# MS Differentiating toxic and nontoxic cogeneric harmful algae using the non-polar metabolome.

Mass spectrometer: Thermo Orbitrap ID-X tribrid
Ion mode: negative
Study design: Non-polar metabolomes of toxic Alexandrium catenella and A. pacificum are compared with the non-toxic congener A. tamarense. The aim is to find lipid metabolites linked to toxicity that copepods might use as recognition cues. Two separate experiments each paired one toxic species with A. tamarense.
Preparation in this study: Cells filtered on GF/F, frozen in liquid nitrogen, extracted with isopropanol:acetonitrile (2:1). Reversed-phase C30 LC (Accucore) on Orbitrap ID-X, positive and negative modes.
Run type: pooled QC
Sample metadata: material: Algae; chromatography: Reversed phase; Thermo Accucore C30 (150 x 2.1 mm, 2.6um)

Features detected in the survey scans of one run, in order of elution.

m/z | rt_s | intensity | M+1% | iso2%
642.467 | 129 | 1.7e5 | - | -
649.432 | 129 | 1.6e5 | - | -
797.542 | 129 | 1.5e5 | - | -
571.421 | 129 | 1.5e5 | - | -
456.342 | 129 | 1.5e5 | - | -
962.564 | 129 | 1.4e5 | - | -
570.445 | 129 | 1.3e5 | - | -
170.833 | 130 | 8.0e5 | - | -
395.263 | 130 | 2.8e5 | - | -
903.440 | 130 | 2.3e5 | - | -
564.108 | 130 | 2.0e5 | - | -
654.467 | 130 | 1.8e5 | - | -
686.448 | 130 | 1.5e5 | - | -
681.296 | 131 | 8.6e5 | 44 | -
172.830 | 131 | 4.9e5 | - | -
168.836 | 131 | 4.8e5 | - | -
562.111 | 131 | 2.7e5 | - | -
866.510 | 131 | 2.6e5 | 78 | -
173.435 | 131 | 2.5e5 | - | -
197.808 | 131 | 2.4e5 | - | -
174.829 | 131 | 2.4e5 | - | -
172.832 | 131 | 2.3e5 | - | -
453.395 | 131 | 1.8e5 | - | -
564.345 | 131 | 1.7e5 | - | -
325.275 | 131 | 1.7e5 | - | -
505.354 | 131 | 1.6e5 | - | -
271.228 | 131 | 7.3e5 | 14 | -
367.264 | 131 | 6.1e5 | 23 | -
503.315 | 131 | 3.7e5 | 28 | -
355.321 | 131 | 3.7e5 | - | -
726.877 | 131 | 1.7e5 | - | -
1076.513 | 131 | 1.5e5 | - | -
879.431 | 131 | 1.5e5 | - | -
543.428 | 131 | 1.3e5 | - | -
795.274 | 131 | 1.3e5 | - | -
755.425 | 132 | 4.4e5 | 35 | -
701.427 | 132 | 3.3e5 | - | -
399.254 | 132 | 2.1e5 | - | -
562.323 | 132 | 1.9e5 | - | -
401.143 | 132 | 1.8e5 | - | -
862.533 | 132 | 1.7e5 | - | -
674.412 | 132 | 1.5e5 | - | -
491.375 | 132 | 1.4e5 | - | -
308.998 | 132 | 1.4e5 | - | -
301.217 | 132 | 3.3e5 | - | -
439.274 | 132 | 3.2e5 | - | -
655.421 | 132 | 2.4e5 | - | -
1726.069 | 132 | 2.2e5 | 110 | -
881.494 | 132 | 2.0e5 | - | -
997.494 | 132 | 2.0e5 | - | -
413.339 | 132 | 1.7e5 | - | -
703.338 | 132 | 1.6e5 | - | -
591.426 | 132 | 1.3e5 | - | -
725.376 | 133 | 7.1e5 | 46 | -
425.364 | 133 | 4.3e5 | - | -
767.426 | 133 | 2.5e5 | - | -
487.320 | 133 | 2.3e5 | - | -
369.207 | 133 | 1.9e5 | - | -
893.494 | 133 | 1.8e5 | - | -
344.080 | 133 | 1.6e5 | - | -
967.545 | 133 | 1.5e5 | - | -
864.548 | 133 | 1.4e5 | - | -
563.343 | 133 | 4.6e5 | - | -
881.449 | 133 | 3.3e5 | - | -
661.417 | 133 | 3.0e5 | - | -
499.401 | 133 | 2.7e5 | - | -
795.457 | 133 | 1.9e5 | - | -
847.451 | 133 | 1.7e5 | - | -
483.300 | 133 | 1.7e5 | - | -
383.259 | 133 | 1.6e5 | - | -
883.445 | 133 | 1.3e5 | - | -
489.278 | 134 | 6.0e5 | 37 | -
404.302 | 134 | 3.0e5 | - | -
708.888 | 134 | 2.9e5 | - | -
855.478 | 134 | 1.5e5 | - | -
659.395 | 134 | 1.3e5 | - | -
711.231 | 134 | 8.2e5 | 36 | -
818.543 | 134 | 6.5e5 | 45 | -
493.358 | 134 | 4.7e5 | - | -
365.236 | 134 | 3.8e5 | - | -
748.431 | 134 | 3.6e5 | - | -
1756.115 | 134 | 2.7e5 | 102 | -
727.226 | 134 | 2.5e5 | - | -
724.464 | 134 | 2.2e5 | - | -
853.478 | 134 | 2.0e5 | - | -
313.079 | 134 | 1.9e5 | - | -
1416.788 | 134 | 1.7e5 | - | -
1075.510 | 134 | 1.6e5 | - | -
1710.109 | 134 | 1.6e5 | - | -
427.380 | 134 | 1.4e5 | - | -
435.348 | 134 | 1.3e5 | - | -
581.140 | 135 | 6.3e5 | - | -
239.060 | 135 | 5.6e5 | - | -
797.449 | 135 | 4.0e5 | 64 | -
833.425 | 135 | 3.9e5 | 44 | 23
552.332 | 135 | 3.0e5 | - | -
829.465 | 135 | 2.8e5 | - | -
658.372 | 135 | 2.5e5 | - | -
782.470 | 135 | 2.5e5 | 45 | -
223.029 | 135 | 1.9e5 | - | -
